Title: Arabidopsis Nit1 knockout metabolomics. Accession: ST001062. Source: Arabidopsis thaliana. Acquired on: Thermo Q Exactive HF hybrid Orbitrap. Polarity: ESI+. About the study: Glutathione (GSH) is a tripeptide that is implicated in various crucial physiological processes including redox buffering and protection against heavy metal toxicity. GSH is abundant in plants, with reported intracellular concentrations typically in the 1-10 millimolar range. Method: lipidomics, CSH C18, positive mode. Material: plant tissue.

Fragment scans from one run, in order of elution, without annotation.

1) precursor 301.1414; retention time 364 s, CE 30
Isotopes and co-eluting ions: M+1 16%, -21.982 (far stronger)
106.0653 2
219.0278 1
279.2716 1
283.1351 1
301.1433 100

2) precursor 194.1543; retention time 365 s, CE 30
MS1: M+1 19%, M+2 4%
98.0599 1
104.0708 5
129.0734 2
135.0443 3
194.1542 100

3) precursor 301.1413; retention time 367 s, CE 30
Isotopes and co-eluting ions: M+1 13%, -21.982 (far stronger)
106.0648 1
301.1431 100

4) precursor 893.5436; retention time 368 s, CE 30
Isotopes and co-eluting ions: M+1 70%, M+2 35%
453.1552 2
455.2083 7
467.1697 2
468.1793 2
481.1874 13
482.1942 8
483.2023 2
498.2280 2
514.2210 1
527.2300 3
539.2324 2
554.2154 1
555.2243 100
582.2104 3
583.2191 12
586.2056 1
587.2499 2
614.2377 27
615.2447 41
833.5209 2
893.5434 3

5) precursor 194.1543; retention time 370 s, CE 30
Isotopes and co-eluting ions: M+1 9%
98.0599 1
104.0709 3
129.0732 1
135.0439 2
194.1541 100

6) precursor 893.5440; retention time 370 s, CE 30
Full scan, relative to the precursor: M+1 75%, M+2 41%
453.1547 2
455.2080 7
467.1697 2
468.1791 2
481.1872 13
482.1938 10
483.2015 2
498.2277 2
514.2214 1
527.2303 3
539.2341 1
555.2242 100
582.2098 3
583.2189 12
586.2059 2
587.2494 2
614.2375 26
615.2444 36
833.5225 2
893.5430 3

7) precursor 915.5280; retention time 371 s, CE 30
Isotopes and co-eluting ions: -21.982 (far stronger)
304.2163 2
532.1704 2
549.1765 3
560.2040 100
561.2117 96
563.1914 11
577.2065 34
577.3096 1
592.2306 4
604.1940 6
605.2007 5
621.1964 1
636.2182 9
637.2278 46
915.5251 42

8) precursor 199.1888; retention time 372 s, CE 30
74.0964 1
100.0759 1
199.1889 100

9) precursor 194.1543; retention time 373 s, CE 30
98.0600 1
104.0708 3
129.0730 1
135.0440 2
194.1542 100

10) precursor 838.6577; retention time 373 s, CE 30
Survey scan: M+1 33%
88.1122 100

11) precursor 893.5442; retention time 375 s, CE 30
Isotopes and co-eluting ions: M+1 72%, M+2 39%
453.1545 1
455.2090 5
467.1698 2
468.1812 1
481.1874 11
482.1938 7
483.2039 2
498.2269 2
514.2224 2
527.2296 2
539.2313 2
555.2247 100
582.2096 3
583.2194 9
586.2070 1
587.2492 2
614.2380 24
615.2449 29
833.5262 2
893.5421 2

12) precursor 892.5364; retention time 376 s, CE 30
481.1877 42
482.1945 1
499.1985 1
513.2128 3
539.1910 1
541.2108 1
553.2068 2
554.2146 1
555.2244 5
582.2114 4
614.2379 100
892.5351 4

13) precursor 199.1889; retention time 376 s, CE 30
74.0965 2
199.1889 100

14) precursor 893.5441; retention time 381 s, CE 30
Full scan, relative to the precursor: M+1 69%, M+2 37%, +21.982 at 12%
453.1558 2
455.2084 6
467.1697 2
468.1780 2
481.1876 14
482.1935 9
483.2019 2
498.2278 2
510.1951 1
514.2170 1
527.2297 3
539.2426 17
555.2247 100
582.2111 3
583.2198 11
586.2055 1
587.2507 2
614.2382 33
615.2450 49
833.5236 2
893.5506 7

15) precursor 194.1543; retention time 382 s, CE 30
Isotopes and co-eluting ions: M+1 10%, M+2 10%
98.0600 2
104.0707 4
129.0728 2
135.0443 3
194.1542 100

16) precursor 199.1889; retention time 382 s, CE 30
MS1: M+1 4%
74.0965 2
100.0758 1
199.1889 100

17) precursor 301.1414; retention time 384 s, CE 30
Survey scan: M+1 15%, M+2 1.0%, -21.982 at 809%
216.6411 1
301.1423 100

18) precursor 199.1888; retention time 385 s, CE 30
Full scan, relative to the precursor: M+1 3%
74.0965 1
100.0757 1
199.1889 100

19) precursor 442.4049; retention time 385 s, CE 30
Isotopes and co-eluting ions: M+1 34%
442.4048 100

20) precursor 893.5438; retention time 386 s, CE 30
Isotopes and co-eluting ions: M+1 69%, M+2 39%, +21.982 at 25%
120.9662 1
207.9980 4
453.1549 2
455.2085 5
467.1699 1
468.1794 1
481.1871 21
482.1933 9
483.2017 1
498.2285 2
510.1925 1
513.2125 2
514.2207 1
527.2286 2
539.2426 20
554.2173 1
555.2242 100
582.2104 3
583.2192 5
587.2498 2
614.2376 56
615.2441 33
893.5541 5

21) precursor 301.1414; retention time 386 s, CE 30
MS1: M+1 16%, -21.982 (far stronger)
106.0652 1
301.1427 100

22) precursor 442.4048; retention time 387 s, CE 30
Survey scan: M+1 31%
442.1904 3
442.4046 100

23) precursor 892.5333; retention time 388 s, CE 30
120.9664 2
207.9983 4
423.2188 1
424.2208 1
481.1874 52
482.1932 1
499.1975 1
513.2136 4
539.1907 2
541.2076 2
553.2076 2
554.2144 1
555.2247 6
570.2477 1
571.2478 2
572.2596 1
582.2115 6
613.2635 3
614.2379 100

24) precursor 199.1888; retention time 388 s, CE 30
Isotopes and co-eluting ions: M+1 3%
74.0966 1
83.0856 1
100.0761 1
199.1889 100

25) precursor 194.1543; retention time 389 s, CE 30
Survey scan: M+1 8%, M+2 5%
98.0602 1
104.0709 4
129.0731 1
135.0438 2
194.1541 100

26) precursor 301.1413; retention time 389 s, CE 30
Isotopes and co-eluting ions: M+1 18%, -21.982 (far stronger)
106.0652 1
107.0682 1
197.7683 1
283.1372 1
301.1436 100

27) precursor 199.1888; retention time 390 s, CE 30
74.0967 2
100.0760 1
199.1889 100

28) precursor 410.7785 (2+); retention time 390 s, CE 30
79.0541 1
81.0699 3
86.0965 9
93.0699 3
95.0855 2
104.1068 3
107.0857 1
121.1010 2
125.0000 4
175.1485 3
179.1434 3
184.0736 100
185.0764 2
205.1592 1
219.0157 1
303.2320 8
305.2477 2
359.2589 8
410.7782 8
637.4835 10
638.4833 3

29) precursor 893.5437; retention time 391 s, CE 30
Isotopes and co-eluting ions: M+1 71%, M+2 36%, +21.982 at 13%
455.2085 3
481.1877 19
482.1935 5
498.2258 1
513.2116 1
527.2310 1
539.2465 3
541.2076 1
555.2247 100
582.2100 3
583.2194 2
587.2505 3
614.2380 87
615.2445 34
893.5459 1

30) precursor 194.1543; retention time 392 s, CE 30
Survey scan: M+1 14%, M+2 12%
98.0603 2
104.0708 4
129.0729 2
135.0443 3
194.1541 100
